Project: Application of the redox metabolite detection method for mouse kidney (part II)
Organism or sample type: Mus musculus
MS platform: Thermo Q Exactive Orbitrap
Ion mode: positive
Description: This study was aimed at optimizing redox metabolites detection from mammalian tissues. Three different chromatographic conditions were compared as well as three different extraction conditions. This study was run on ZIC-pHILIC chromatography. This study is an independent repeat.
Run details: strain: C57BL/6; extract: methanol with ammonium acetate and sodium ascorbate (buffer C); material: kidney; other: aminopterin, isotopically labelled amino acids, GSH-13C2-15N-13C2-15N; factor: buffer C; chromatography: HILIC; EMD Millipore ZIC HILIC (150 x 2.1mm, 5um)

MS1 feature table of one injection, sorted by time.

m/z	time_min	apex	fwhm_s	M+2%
420.867	19.68	7.1e4	45	-
252.928	19.70	8.2e5	34	-
674.839	19.70	1.9e5	37	-
206.943	19.70	1.4e5	57	-
381.878	19.70	1.0e5	45	-
508.847	19.73	6.0e5	45	-
128.949	19.73	3.7e5	25	-
833.785	19.73	1.9e5	37	-
236.922	19.73	1.7e5	33	-
539.847	19.73	1.5e5	43	-
990.759	19.73	1.1e5	30	-
208.938	19.75	5.8e5	34	-
486.864	19.75	5.4e5	43	-
129.957	19.75	4.5e5	34	-
782.776	19.75	3.2e5	42	-
128.949	19.75	2.9e5	16	-
541.819	19.75	2.3e5	42	-
751.775	19.75	1.2e5	37	-
276.914	19.75	1.1e5	37	-
166.975	19.75	8.9e4	33	-
570.847	19.78	5.4e5	45	-
358.918	19.78	3.2e5	34	-
130.958	19.78	2.7e5	34	-
780.803	19.78	2.4e5	36	-
656.802	19.78	2.1e5	36	-
771.785	19.78	1.8e5	34	-
601.847	19.78	1.7e5	40	-
917.768	19.78	1.5e5	36	-
895.785	19.78	1.3e5	33	-
870.703	19.78	9.9e4	37	-
128.992	19.78	8.8e4	10	-
968.777	19.78	8.3e4	36	-
128.961	19.78	8.0e4	18	-
140.971	19.80	4.1e5	61	-
528.856	19.80	9.4e4	40	-
970.749	19.80	8.7e4	37	-
403.886	19.80	7.4e4	34	-
128.957	19.83	2.1e5	28	-
726.789	19.95	8.4e4	9	-
704.807	19.95	8.2e4	7	-
